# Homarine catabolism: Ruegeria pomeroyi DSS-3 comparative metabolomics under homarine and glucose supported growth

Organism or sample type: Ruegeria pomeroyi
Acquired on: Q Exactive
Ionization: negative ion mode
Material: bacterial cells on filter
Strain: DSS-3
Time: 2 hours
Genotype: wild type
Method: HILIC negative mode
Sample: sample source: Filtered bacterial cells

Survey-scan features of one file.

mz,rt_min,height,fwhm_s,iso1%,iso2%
149.0460,1.79,1.6e5,9,-,-
96.0555,1.79,1.6e5,5,-,-
189.0775,1.79,1.6e5,7,-,-
111.0189,1.79,1.6e5,8,-,-
121.0397,1.79,1.5e5,6,-,-
144.0558,1.79,1.5e5,8,-,-
200.0937,1.79,1.3e5,6,-,-
162.0777,1.79,1.3e5,6,-,-
69.0082,1.79,1.3e5,7,-,-
161.0824,1.79,1.3e5,6,-,-
184.0621,1.79,1.3e5,6,-,-
190.0729,1.79,1.2e5,5,-,-
225.0891,1.79,1.2e5,5,-,-
174.0778,1.79,1.1e5,6,-,-
133.0396,1.79,1.1e5,5,-,-
216.0888,1.79,1.1e5,6,-,-
146.0351,1.79,1.1e5,6,-,-
161.0461,1.79,1.1e5,7,-,-
135.0554,1.79,1.0e5,9,-,-
94.0287,1.79,1.0e5,6,-,-
160.0508,1.79,9.9e4,16,-,-
165.0774,1.79,9.7e4,5,-,-
173.0459,1.79,9.3e4,5,-,-
98.0348,1.79,8.7e4,8,-,-
61.0026,1.79,7.7e4,9,-,-
138.0299,1.79,7.2e4,9,-,-
126.0299,1.79,6.2e4,12,-,-
123.0189,1.79,5.8e4,16,-,-
72.9919,1.79,5.3e4,36,-,-
68.9945,1.79,5.0e4,11,-,-
80.9156,1.79,5.0e4,65,-,-
115.0057,1.79,4.6e4,40,-,-
199.0613,1.79,4.5e4,10,-,-
156.0560,1.79,4.5e4,7,-,-
112.0505,1.79,3.9e4,9,-,-
115.0502,1.79,3.7e4,9,-,-
84.0443,1.79,3.5e4,16,-,-
112.9845,1.80,3.0e5,12,-,-
375.1298,1.80,8.4e4,9,-,-
160.0872,1.80,4.0e4,10,-,-
61.0169,1.82,1.9e5,9,-,-
229.1443,1.82,8.7e4,10,-,-
187.1334,1.82,6.6e4,6,-,-
217.0420,1.82,6.5e4,5,-,-
248.0800,1.82,6.1e4,32,-,-
155.0706,1.82,4.3e4,8,-,-
255.0874,1.83,8.9e4,11,-,-
101.0233,1.83,6.7e4,35,-,-
152.0345,1.83,4.3e4,17,-,-
300.1701,1.85,4.3e4,10,-,-
337.3310,1.85,4.0e4,9,-,-
183.1020,1.87,1.5e5,8,-,-
129.0547,1.87,8.3e4,13,-,-
118.9031,1.87,7.6e4,8,-,-
116.9060,1.87,6.2e4,8,-,-
199.0972,1.87,5.1e4,16,-,-
199.0065,1.88,1.2e5,8,-,-
305.1244,1.88,7.1e4,13,-,-
137.0236,1.88,4.8e4,6,-,-
61.0257,1.88,4.3e4,6,-,-
224.9847,1.90,2.7e5,10,-,-
214.0802,1.90,1.3e5,79,-,-
180.0330,1.90,9.9e4,7,-,-
76.0109,1.90,5.0e4,57,-,-
160.0834,1.90,4.2e4,7,-,-
163.0393,1.91,9.5e4,11,-,-
225.0073,1.91,5.7e4,27,-,-
313.9312,1.91,3.9e4,24,-,-
157.0862,1.93,1.0e5,17,-,-
85.9984,1.93,4.1e4,9,-,-
296.1422,1.94,8.4e4,10,-,-
215.0560,1.94,4.5e4,4,-,-
157.0113,1.94,4.4e4,19,-,-
171.0114,1.96,1.7e5,7,-,-
61.0359,1.96,1.0e5,16,-,-
164.0345,1.96,5.3e4,14,-,-
138.0187,1.97,2.1e5,9,-,-
169.0658,1.97,1.1e5,7,-,-
373.0811,1.97,7.3e4,8,-,-
232.9245,1.97,6.8e4,26,-,-
202.0729,1.99,5.9e4,9,-,-
116.0342,1.99,4.9e4,21,-,-
131.0704,2.01,1.9e5,7,-,-
213.0434,2.01,7.3e4,5,-,-
183.0816,2.01,5.7e4,8,-,-
144.0445,2.01,4.9e4,8,-,-
110.0236,2.01,4.8e4,18,-,-
226.9345,2.01,4.1e4,6,-,-
148.0697,2.02,1.5e5,9,-,-
150.0823,2.02,6.1e4,10,-,-
297.0286,2.02,6.1e4,14,-,-
80.0106,2.02,5.2e4,91,-,-
310.9022,2.02,5.1e4,17,-,-
139.0028,2.02,4.3e4,8,-,-
114.9344,2.02,4.3e4,24,-,-
141.0188,2.02,3.5e4,8,-,-
135.0442,2.04,1.4e5,6,-,-
363.1299,2.04,8.4e4,8,-,-
173.1175,2.04,5.5e4,21,-,-
174.9540,2.04,4.9e4,33,-,-
